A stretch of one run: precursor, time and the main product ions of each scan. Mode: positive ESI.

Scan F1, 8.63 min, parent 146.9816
104.0364 <6>; 121.9620 <7>; 123.9362 <8>; 123.9630 <100>; 130.0239 <18>; 133.9592 <11>; 146.9800 <13>

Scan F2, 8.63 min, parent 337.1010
137.1220 <70>; 160.1658 <100>; 184.8927 <65>; 200.9516 <40>; 252.8734 <68>; 257.2770 <48>; 294.0642 <45>; 301.2117 <45>; 317.1100 <43>; 335.1034 <45>

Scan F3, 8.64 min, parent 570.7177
87.0395 <5>; 131.0754 <4>; 175.1403 <6>; 184.8887 <10>; 186.1197 <5>; 197.0083 <4>; 214.9495 <5>; 215.1435 <4>; 226.9717 <7>; 233.8701 <3>; 245.2295 <6>; 266.2711 <4>; 284.2685 <3>; 285.8067 <5>; 319.0069 <8>; 336.9180 <3>; 337.3098 <3>; 339.8437 <3>; 353.8124 <5>; 362.9809 <4>; 390.8656 <4>; 392.8550 <4>; 402.7350 <3>; 404.9167 <3>; 431.2837 <4>; 450.7772 <3>; 464.7243 <3>; 506.6911 <3>; 510.9820 <5>; 521.8889 <4>; 525.7783 <4>; 550.9949 <4>; 560.4886 <6>; 567.5875 <3>; 568.5747 <8>; 570.7200 <100>

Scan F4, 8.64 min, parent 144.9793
121.9417 <4>; 121.9664 <100>; 131.9607 <11>; 144.9800 <18>

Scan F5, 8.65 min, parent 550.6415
90.9800 <26>; 107.9692 <30>; 117.0881 <36>; 145.0415 <27>; 175.1458 <30>; 184.8885 <77>; 187.2119 <18>; 190.9020 <23>; 192.9026 <26>; 208.8383 <18>; 211.0974 <54>; 216.1095 <53>; 251.1300 <23>; 268.2957 <27>; 280.2693 <18>; 281.2983 <24>; 298.3459 <100>; 299.3116 <23>; 329.1200 <34>; 340.7896 <22>; 344.2047 <20>; 349.1382 <41>; 353.8099 <22>; 367.8077 <23>; 384.7171 <21>; 447.6938 <25>; 453.9158 <26>; 460.6622 <20>; 493.3273 <27>; 494.1946 <19>; 504.9333 <20>; 527.5598 <25>; 535.4609 <22>; 546.4075 <19>; 546.5946 <19>; 547.0938 <19>

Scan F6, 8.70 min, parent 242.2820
127.1463 <5>; 160.9175 <7>; 175.0335 <5>; 184.8938 <24>; 242.2851 <100>

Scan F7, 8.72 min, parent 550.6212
79.0766 <4>; 108.0809 <3>; 158.9644 <3>; 177.1414 <3>; 184.8896 <3>; 188.0973 <4>; 202.8947 <3>; 208.9124 <3>; 217.0692 <5>; 218.9195 <2>; 283.8260 <3>; 284.2823 <3>; 286.8094 <4>; 290.8674 <3>; 296.3218 <3>; 296.8885 <3>; 298.3468 <4>; 299.3490 <4>; 332.9667 <3>; 345.8107 <2>; 346.7848 <2>; 358.7705 <2>; 380.9853 <3>; 384.7216 <4>; 385.7527 <3>; 386.7505 <4>; 402.7945 <2>; 406.9790 <3>; 407.7844 <3>; 472.0770 <3>; 537.3269 <3>; 547.3190 <3>; 547.3639 <4>; 548.0512 <6>; 548.6191 <2>; 550.6270 <100>

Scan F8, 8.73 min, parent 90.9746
88.0013 <100>

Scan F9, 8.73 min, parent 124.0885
83.0608 <4>; 102.9585 <2>; 107.0575 <2>; 116.9691 <1>; 124.0866 <100>

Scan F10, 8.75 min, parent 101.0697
98.5043 <8>; 98.6551 <6>; 101.0702 <100>

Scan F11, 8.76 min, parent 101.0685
93.0573 <8>; 98.0065 <11>; 99.0039 <7>; 101.0708 <100>

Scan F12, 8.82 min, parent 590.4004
80.9465 <4>; 115.0784 <5>; 157.1039 <6>; 184.8905 <5>; 190.9292 <3>; 216.9205 <4>; 236.2510 <4>; 247.8296 <5>; 255.9450 <4>; 264.2643 <3>; 284.8139 <8>; 287.0142 <4>; 297.1210 <3>; 302.7535 <3>; 307.1875 <4>; 309.3353 <5>; 310.3027 <4>; 312.9958 <3>; 331.2322 <4>; 345.2219 <5>; 352.7982 <6>; 354.8943 <5>; 421.7965 <4>; 456.8297 <4>; 469.9001 <4>; 502.8606 <4>; 542.7410 <4>; 576.3135 <4>; 576.5599 <5>; 586.4261 <4>; 587.4822 <10>; 587.5491 <74>; 588.2798 <5>; 588.3452 <4>; 588.5511 <38>; 590.4031 <100>

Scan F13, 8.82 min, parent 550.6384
80.9398 <27>; 82.9456 <41>; 83.0879 <31>; 120.0757 <22>; 140.0682 <46>; 158.9537 <23>; 170.0284 <26>; 188.9157 <18>; 190.8975 <55>; 190.9836 <25>; 208.9178 <23>; 211.9076 <22>; 216.9080 <19>; 226.9489 <20>; 228.1373 <23>; 233.0123 <26>; 233.1516 <26>; 284.2879 <18>; 298.3411 <100>; 299.3558 <35>; 300.3498 <18>; 300.8274 <20>; 328.0020 <24>; 347.9729 <22>; 367.7625 <32>; 376.3817 <22>; 383.0829 <25>; 383.1554 <26>; 390.7754 <27>; 415.2762 <29>; 447.0874 <22>; 468.9618 <20>; 503.8552 <19>; 530.3484 <20>; 547.3436 <45>; 548.3406 <20>

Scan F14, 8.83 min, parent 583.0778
80.9436 <62>; 117.0856 <68>; 131.0366 <35>; 137.0921 <32>; 178.1196 <38>; 179.1477 <28>; 184.8882 <28>; 186.1191 <54>; 188.9973 <31>; 190.9008 <64>; 192.9091 <42>; 202.9058 <42>; 245.1746 <28>; 248.8651 <100>; 255.1641 <33>; 267.1758 <36>; 282.8194 <45>; 301.2031 <32>; 302.2013 <31>; 349.2509 <32>; 369.8006 <42>; 371.2401 <32>; 380.2494 <46>; 382.8458 <28>; 386.3760 <39>; 410.2707 <35>; 429.2878 <49>; 446.8028 <32>; 450.9751 <34>; 465.3417 <28>; 465.7765 <31>; 496.3412 <34>; 496.8288 <31>; 499.7203 <32>; 532.8677 <28>; 581.5330 <42>

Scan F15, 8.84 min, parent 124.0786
83.0584 <63>; 92.9516 <87>; 97.0742 <100>; 115.9644 <77>

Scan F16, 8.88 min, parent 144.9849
121.9399 <7>; 121.9659 <100>; 131.9644 <11>; 144.9814 <29>

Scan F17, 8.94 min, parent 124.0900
83.0585 <1>; 97.0800 <1>; 115.9636 <2>; 124.0866 <100>

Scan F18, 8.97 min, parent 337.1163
134.9894 <67>; 201.8636 <89>; 220.9929 <72>; 254.2864 <47>; 264.1476 <61>; 276.1611 <50>; 288.8698 <100>; 334.0568 <61>; 335.2177 <86>

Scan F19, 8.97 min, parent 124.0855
83.0585 <4>; 115.9629 <2>; 124.0868 <100>

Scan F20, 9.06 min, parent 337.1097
135.1192 <3>; 149.1329 <5>; 169.0333 <2>; 186.1911 <3>; 198.9231 <3>; 200.9474 <4>; 215.0296 <3>; 224.8786 <3>; 233.1689 <4>; 251.0065 <4>; 254.2898 <5>; 335.2137 <6>; 335.2782 <3>; 337.1059 <100>

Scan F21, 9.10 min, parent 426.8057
90.9770 <100>; 117.0861 <6>; 121.1007 <6>; 137.0958 <5>; 144.1028 <6>; 158.9625 <19>; 159.1219 <8>; 162.1127 <7>; 163.1132 <6>; 165.0954 <17>; 176.0896 <8>; 177.0991 <10>; 184.8924 <7>; 190.9014 <17>; 191.1145 <7>; 198.1843 <9>; 209.9217 <8>; 233.0350 <5>; 252.8687 <4>; 258.8875 <7>; 258.9426 <5>; 259.8952 <7>; 284.8134 <6>; 290.9528 <8>; 295.1060 <7>; 310.8154 <8>; 376.9210 <4>; 380.8152 <6>; 382.7909 <6>; 391.3606 <6>; 408.3838 <9>; 424.1754 <6>

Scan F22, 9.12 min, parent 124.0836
105.0095 <1>; 107.0625 <2>; 115.9657 <1>; 124.0863 <100>

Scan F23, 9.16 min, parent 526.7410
80.9499 <6>; 89.0618 <11>; 147.9987 <8>; 158.9622 <18>; 184.8851 <6>; 184.9222 <9>; 185.9848 <7>; 190.9030 <100>; 191.9017 <32>; 208.9118 <7>; 209.9227 <7>; 210.1412 <6>; 214.9709 <7>; 226.9536 <17>; 233.0238 <7>; 252.8705 <8>; 255.1319 <9>; 270.2590 <7>; 270.8848 <9>; 282.7994 <7>; 284.8090 <7>; 320.1117 <9>; 320.8775 <6>; 334.9516 <9>; 348.9445 <8>; 358.8143 <9>; 361.1801 <10>; 388.8545 <7>; 410.7690 <9>; 410.8792 <7>; 458.9454 <6>; 479.1571 <8>; 480.6937 <7>; 509.4580 <7>; 523.5912 <11>; 524.2922 <12>

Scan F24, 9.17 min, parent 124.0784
74.9357 <48>; 83.0598 <100>; 84.0462 <95>; 107.0635 <96>

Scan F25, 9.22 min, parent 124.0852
79.0516 <1>; 83.0616 <2>; 84.0574 <1>; 107.0606 <1>; 112.9309 <1>; 115.9624 <1>; 116.9715 <1>; 124.0861 <100>

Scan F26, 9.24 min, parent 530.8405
74.9342 <8>; 82.9365 <8>; 85.1032 <10>; 90.9770 <10>; 158.9633 <34>; 184.8860 <22>; 190.8998 <5>; 194.9166 <6>; 198.9521 <6>; 226.8798 <7>; 226.9487 <100>; 227.9602 <8>; 238.1074 <5>; 252.8559 <6>; 262.0226 <6>; 266.8207 <6>; 282.9078 <6>; 295.9738 <7>; 296.8620 <5>; 306.9206 <10>; 324.8072 <6>; 326.8841 <5>; 333.9733 <8>; 346.9570 <6>; 360.0988 <7>; 362.9361 <6>; 377.8185 <5>; 394.2544 <8>; 394.8951 <6>; 397.1866 <8>; 397.8282 <7>; 399.2432 <7>; 482.7751 <5>; 486.9864 <5>; 493.8809 <7>; 527.8032 <7>

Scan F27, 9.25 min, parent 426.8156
87.0423 <6>; 90.9753 <100>; 165.0899 <4>; 184.1348 <9>; 184.8919 <5>; 189.2190 <4>; 190.8801 <6>; 190.9002 <17>; 190.9709 <9>; 207.9094 <7>; 210.9931 <4>; 226.9504 <25>; 239.1195 <6>; 240.2375 <5>; 244.8418 <6>; 257.0282 <5>; 271.1406 <5>; 285.7944 <6>; 320.8494 <8>; 368.9644 <5>; 384.7317 <6>; 404.9983 <5>; 408.3848 <9>; 409.3918 <6>; 425.2878 <7>

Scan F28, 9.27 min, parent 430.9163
82.9442 <6>; 90.9756 <22>; 98.9147 <6>; 158.9629 <13>; 165.0926 <9>; 180.8690 <6>; 184.8965 <8>; 193.1662 <9>; 220.8665 <8>; 226.9513 <100>; 235.0370 <5>; 250.8962 <5>; 252.8361 <7>; 252.8847 <7>; 263.0005 <7>; 273.9604 <11>; 275.2043 <9>; 316.9880 <8>; 365.2281 <6>; 428.3054 <11>; 428.7138 <11>; 429.1630 <5>; 429.2410 <12>; 429.2846 <5>; 429.3222 <19>; 429.3433 <18>

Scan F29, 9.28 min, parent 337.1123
81.9637 <44>; 111.1163 <54>; 133.9759 <51>; 158.9632 <33>; 168.0411 <51>; 184.8906 <27>; 200.9581 <100>; 226.9538 <35>; 231.1410 <33>; 266.1756 <35>; 270.0061 <30>; 312.0972 <37>; 315.2381 <51>; 335.1832 <48>; 335.2261 <40>

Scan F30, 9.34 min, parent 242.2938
107.9662 <94>; 141.1617 <100>; 173.9906 <61>

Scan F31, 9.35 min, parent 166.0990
84.0575 <4>; 122.0992 <7>; 124.0849 <25>; 125.0777 <13>; 126.0796 <3>; 162.0001 <6>; 163.1117 <6>; 166.0982 <100>

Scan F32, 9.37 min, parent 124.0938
83.0597 <100>

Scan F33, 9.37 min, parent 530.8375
90.9780 <20>; 106.9629 <6>; 158.9617 <25>; 187.0811 <5>; 190.8993 <12>; 197.0780 <6>; 200.9476 <9>; 203.0785 <5>; 208.9087 <7>; 213.7545 <7>; 223.8867 <5>; 226.8868 <7>; 226.9514 <100>; 227.9574 <7>; 243.1506 <7>; 263.9607 <6>; 282.1815 <4>; 296.8255 <6>; 326.8951 <7>; 335.2715 <5>; 347.7961 <5>; 352.7934 <9>; 361.9041 <5>; 381.0923 <5>; 392.0070 <7>; 393.9232 <7>; 397.8193 <6>; 397.8945 <6>; 400.2238 <6>; 415.7699 <6>; 419.9857 <5>; 432.9761 <5>; 449.0237 <7>; 483.2426 <5>; 491.4499 <5>; 495.3203 <6>

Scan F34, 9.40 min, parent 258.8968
87.9762 <4>; 90.9764 <100>; 118.0629 <5>; 171.0952 <5>; 173.0734 <6>; 190.9113 <5>; 204.1428 <7>; 231.0883 <4>; 257.1345 <5>; 257.1738 <4>; 257.2682 <8>

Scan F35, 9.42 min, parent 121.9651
98.9495 <5>; 121.9666 <100>

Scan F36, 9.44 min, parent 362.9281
80.9507 <7>; 90.9760 <68>; 91.9778 <6>; 107.9688 <6>; 158.9422 <15>; 158.9646 <100>; 163.0728 <5>; 176.9301 <8>; 202.0534 <9>; 218.0400 <5>; 226.2451 <6>; 226.9129 <6>; 226.9247 <11>; 226.9504 <57>; 291.1468 <7>; 299.9870 <6>; 301.1582 <14>; 316.3023 <6>; 352.6563 <6>; 361.1397 <7>

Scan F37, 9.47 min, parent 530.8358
90.9593 <8>; 90.9775 <19>; 135.0034 <6>; 158.9653 <48>; 184.8859 <5>; 191.0126 <5>; 224.1129 <4>; 226.9192 <4>; 226.9525 <100>; 326.9280 <5>; 326.9508 <4>; 327.0466 <5>; 328.9022 <6>; 339.1598 <5>; 362.9216 <8>; 379.8076 <4>; 426.7946 <4>; 470.0685 <5>

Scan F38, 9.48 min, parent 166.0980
107.0582 <5>; 124.0852 <100>; 125.0685 <23>; 125.1045 <8>; 125.9744 <7>; 139.0783 <8>; 148.0885 <10>; 149.0790 <7>; 150.1068 <8>; 166.0983 <81>

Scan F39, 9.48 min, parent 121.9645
121.9659 <100>; 122.0677 <10>; 122.0984 <7>

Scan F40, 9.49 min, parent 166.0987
107.0616 <5>; 109.0735 <7>; 110.0546 <7>; 121.0725 <4>; 124.0865 <83>; 125.0556 <4>; 125.0745 <4>; 148.0811 <7>; 166.0956 <100>

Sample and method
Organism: Homo sapiens
Instrument: impact
Extract: ethanol-water (9:1)
Material: feces
Time: day 0
Clinical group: healthy
Method: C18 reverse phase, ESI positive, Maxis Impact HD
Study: Malawi Legume Study
Repository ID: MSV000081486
